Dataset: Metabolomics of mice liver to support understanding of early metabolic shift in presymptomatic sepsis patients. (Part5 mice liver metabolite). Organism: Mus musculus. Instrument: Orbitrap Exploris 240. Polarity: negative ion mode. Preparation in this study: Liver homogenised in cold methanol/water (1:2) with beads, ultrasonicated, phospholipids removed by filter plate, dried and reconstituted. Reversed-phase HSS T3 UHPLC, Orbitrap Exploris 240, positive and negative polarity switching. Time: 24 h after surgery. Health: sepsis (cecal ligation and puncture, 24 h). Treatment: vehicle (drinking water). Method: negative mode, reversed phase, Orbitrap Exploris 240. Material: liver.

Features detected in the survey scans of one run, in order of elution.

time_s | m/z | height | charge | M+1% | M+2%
15 | 316.801 | 4.5e4 | - | - | -
15 | 349.837 | 4.4e4 | - | - | -
15 | 318.798 | 3.8e4 | - | - | -
16 | 212.882 | 6.0e4 | - | - | -
16 | 339.838 | 4.3e4 | - | - | -
16 | 301.885 | 3.5e4 | - | - | -
17 | 255.770 | 5.7e4 | - | - | -
17 | 346.865 | 5.6e4 | - | - | -
18 | 232.764 | 2.0e5 | - | - | -
18 | 234.761 | 1.4e5 | - | - | -
18 | 230.766 | 1.3e5 | - | - | -
18 | 197.940 | 9.3e4 | - | - | -
18 | 416.797 | 9.0e4 | 1 | 22 | -
18 | 138.860 | 8.4e4 | - | - | -
18 | 178.880 | 7.6e4 | - | - | -
18 | 270.866 | 4.8e4 | - | - | -
18 | 172.937 | 4.8e4 | - | - | -
18 | 345.868 | 3.7e4 | - | - | -
18 | 447.815 | 3.4e4 | - | - | -
18 | 406.768 | 3.3e4 | - | - | -
18 | 154.947 | 1.4e5 | - | - | -
18 | 159.869 | 1.3e5 | - | - | -
18 | 196.941 | 1.1e5 | - | - | -
18 | 336.835 | 4.5e4 | - | - | -
18 | 193.877 | 3.8e4 | - | - | -
18 | 562.728 | 3.5e4 | 1 | 45 | -
19 | 461.795 | 1.2e5 | - | - | -
19 | 236.759 | 5.8e4 | - | - | -
19 | 142.947 | 4.7e4 | - | - | -
19 | 342.871 | 4.0e4 | - | - | -
20 | 199.936 | 6.5e4 | - | - | -
23 | 334.838 | 1.0e5 | - | - | -
24 | 188.908 | 3.2e4 | - | - | -
25 | 168.946 | 3.3e4 | - | - | -
26 | 459.799 | 3.5e4 | - | - | -
29 | 200.933 | 7.0e4 | - | - | -
33 | 315.864 | 1.0e5 | - | - | -
33 | 462.797 | 3.4e4 | - | - | -
33 | 155.910 | 6.2e4 | - | - | -
36 | 387.794 | 3.3e4 | - | - | -
36 | 141.868 | 3.5e4 | - | - | -
37 | 463.794 | 1.0e5 | 1 | 27 | -
37 | 102.934 | 9.5e4 | - | - | -
40 | 187.874 | 1.9e5 | - | - | -
40 | 123.902 | 1.6e5 | - | - | -
40 | 123.878 | 1.1e5 | - | - | -
40 | 242.887 | 5.7e4 | - | - | -
41 | 129.867 | 1.5e5 | - | - | -
41 | 145.881 | 6.3e4 | - | - | -
41 | 126.874 | 3.6e4 | - | - | -
41 | 93.909 | 3.4e4 | - | - | -
42 | 151.897 | 4.3e4 | - | - | -
47 | 153.913 | 1.8e5 | - | - | -
47 | 189.870 | 1.4e5 | - | - | -
47 | 133.907 | 1.2e5 | - | - | -
47 | 213.873 | 1.1e5 | - | - | -
47 | 143.884 | 9.9e4 | - | - | -
47 | 169.907 | 7.8e4 | - | - | -
47 | 352.853 | 7.4e4 | - | - | -
47 | 103.920 | 5.4e4 | - | - | -
47 | 117.936 | 4.7e4 | - | - | -
47 | 171.879 | 4.5e4 | - | - | -
47 | 309.856 | 4.2e4 | - | - | -
49 | 195.907 | 4.4e4 | - | - | -
50 | 500.785 | 3.9e4 | - | - | -
51 | 116.928 | 2.1e5 | - | - | -
51 | 223.902 | 1.3e5 | - | - | -
52 | 210.879 | 5.9e4 | - | - | -
52 | 216.870 | 3.6e4 | - | - | -
52 | 455.786 | 3.4e4 | - | - | -
54 | 455.759 | 3.8e4 | - | - | -
55 | 126.881 | 1.3e5 | - | - | -
55 | 164.836 | 7.1e4 | - | - | -
55 | 212.882 | 5.0e4 | - | - | -
55 | 215.926 | 3.8e4 | - | - | -
55 | 87.925 | 3.8e4 | - | - | -
55 | 188.908 | 3.2e4 | - | - | -
55 | 162.839 | 2.0e5 | - | - | -
55 | 160.842 | 1.8e5 | - | - | -
55 | 128.878 | 8.9e4 | - | - | -
55 | 231.871 | 7.9e4 | - | - | -
55 | 153.900 | 5.3e4 | - | - | -
55 | 189.858 | 5.1e4 | - | - | -
55 | 183.848 | 4.5e4 | - | - | -
55 | 193.877 | 3.8e4 | - | - | -
55 | 248.887 | 3.7e4 | - | - | -
57 | 219.863 | 2.0e5 | - | - | -
57 | 209.834 | 1.7e5 | - | - | -
57 | 197.808 | 9.7e4 | - | - | -
57 | 165.844 | 7.9e4 | - | - | -
57 | 265.890 | 7.9e4 | - | - | -
57 | 228.846 | 7.8e4 | - | - | -
57 | 255.822 | 5.5e4 | - | - | -
57 | 283.856 | 4.8e4 | - | - | -
57 | 265.851 | 4.1e4 | - | - | -
57 | 118.993 | 4.0e4 | - | - | -
57 | 199.805 | 3.8e4 | - | - | -
57 | 203.844 | 3.3e4 | - | - | -
57 | 238.858 | 3.2e4 | - | - | -
58 | 219.845 | 1.6e5 | - | - | -
58 | 187.861 | 6.7e4 | - | - | -
58 | 246.965 | 5.0e4 | - | - | -
59 | 238.875 | 1.3e5 | - | - | -
59 | 221.842 | 1.1e5 | - | - | -
59 | 148.879 | 9.1e4 | - | - | -
59 | 293.885 | 8.9e4 | - | - | -
59 | 195.811 | 7.0e4 | - | - | -
59 | 230.843 | 5.1e4 | - | - | -
59 | 240.872 | 5.0e4 | - | - | -
59 | 257.819 | 4.9e4 | - | - | -
60 | 129.936 | 1.7e5 | - | - | -
60 | 133.907 | 9.9e4 | - | - | -
60 | 173.926 | 6.9e4 | - | - | -
60 | 157.863 | 5.3e4 | - | - | -
60 | 275.880 | 4.8e4 | - | - | -
60 | 119.908 | 3.5e4 | - | - | -
60 | 233.931 | 1.6e5 | - | - | -
60 | 275.906 | 1.2e5 | - | - | -
60 | 248.904 | 1.0e5 | - | - | -
60 | 312.917 | 3.6e4 | - | - | -
60 | 405.864 | 3.5e4 | - | - | -
61 | 134.875 | 1.9e5 | - | - | -
61 | 179.936 | 1.8e5 | - | - | -
61 | 402.917 | 1.6e5 | 1 | 32 | -
61 | 306.869 | 1.4e5 | - | - | -
61 | 320.886 | 1.2e5 | - | - | -
61 | 294.880 | 1.2e5 | 1 | 32 | 45
61 | 418.892 | 1.0e5 | - | - | -
61 | 178.865 | 1.0e5 | - | - | -
61 | 312.903 | 1.0e5 | - | - | -
61 | 434.867 | 9.1e4 | 1 | 24 | 29
61 | 178.949 | 7.9e4 | - | - | -
61 | 144.904 | 7.2e4 | - | - | -
61 | 274.879 | 7.2e4 | - | - | -
61 | 276.876 | 6.9e4 | - | - | -
61 | 289.949 | 6.9e4 | - | - | -
61 | 110.943 | 5.8e4 | - | - | -
61 | 154.933 | 5.4e4 | - | - | -
61 | 188.894 | 5.4e4 | - | - | -
61 | 190.891 | 5.0e4 | - | - | -
61 | 140.868 | 4.5e4 | - | - | -
61 | 100.914 | 4.5e4 | - | - | -
61 | 340.946 | 4.4e4 | - | - | -
61 | 161.926 | 4.4e4 | - | - | -
61 | 420.889 | 4.0e4 | - | - | -
61 | 450.841 | 3.9e4 | - | - | -
61 | 317.887 | 3.8e4 | - | - | -
61 | 102.911 | 3.7e4 | - | - | -
61 | 260.919 | 3.5e4 | - | - | -
61 | 365.884 | 3.5e4 | - | - | -
61 | 112.940 | 3.5e4 | - | - | -
61 | 278.874 | 3.5e4 | - | - | -
61 | 305.821 | 3.5e4 | - | - | -
61 | 307.908 | 3.4e4 | - | - | -
61 | 149.937 | 3.4e4 | - | - | -
61 | 308.905 | 3.3e4 | - | - | -
61 | 102.989 | 3.3e4 | - | - | -
61 | 157.881 | 3.2e4 | - | - | -
62 | 180.862 | 1.2e5 | - | - | -
62 | 182.859 | 7.4e4 | - | - | -
62 | 205.936 | 6.3e4 | - | - | -
62 | 85.947 | 5.0e4 | - | - | -
62 | 193.839 | 5.0e4 | - | - | -
62 | 191.843 | 3.9e4 | - | - | -
63 | 116.928 | 1.8e5 | - | - | -
63 | 100.934 | 1.3e5 | - | - | -
64 | 131.083 | 5.4e4 | - | - | -
65 | 258.916 | 8.4e4 | - | - | -
65 | 192.929 | 5.9e4 | - | - | -
65 | 196.894 | 8.8e4 | - | - | -
65 | 98.974 | 5.6e4 | - | - | -
65 | 426.839 | 5.2e4 | - | - | -
66 | 140.012 | 1.9e5 | - | - | -
67 | 99.009 | 4.3e4 | - | - | -
67 | 96.960 | 1.9e5 | - | - | -
67 | 147.030 | 1.8e5 | - | - | -
67 | 171.006 | 1.6e5 | - | - | -
67 | 179.842 | 1.6e5 | - | - | -
67 | 129.019 | 1.6e5 | - | - | -
67 | 177.845 | 1.5e5 | - | - | -
67 | 201.071 | 1.2e5 | - | - | -
67 | 136.910 | 9.6e4 | - | - | -
67 | 203.087 | 8.7e4 | - | - | -
67 | 203.074 | 8.4e4 | - | - | -
67 | 87.009 | 7.3e4 | - | - | -
67 | 159.860 | 7.3e4 | - | - | -
67 | 219.081 | 6.6e4 | - | - | -
67 | 168.990 | 4.1e4 | - | - | -
67 | 199.936 | 4.1e4 | - | - | -
68 | 269.938 | 1.6e5 | - | - | -
68 | 384.037 | 1.2e5 | - | - | -
68 | 131.046 | 1.0e5 | - | - | -
68 | 79.957 | 9.4e4 | - | - | -
68 | 74.025 | 7.6e4 | - | - | -
68 | 209.030 | 7.1e4 | - | - | -
69 | 259.816 | 2.2e5 | - | - | -
69 | 219.846 | 2.1e5 | - | - | -
69 | 221.842 | 1.4e5 | - | - | -
69 | 103.004 | 8.1e4 | - | - | -
69 | 199.001 | 4.1e4 | - | - | -
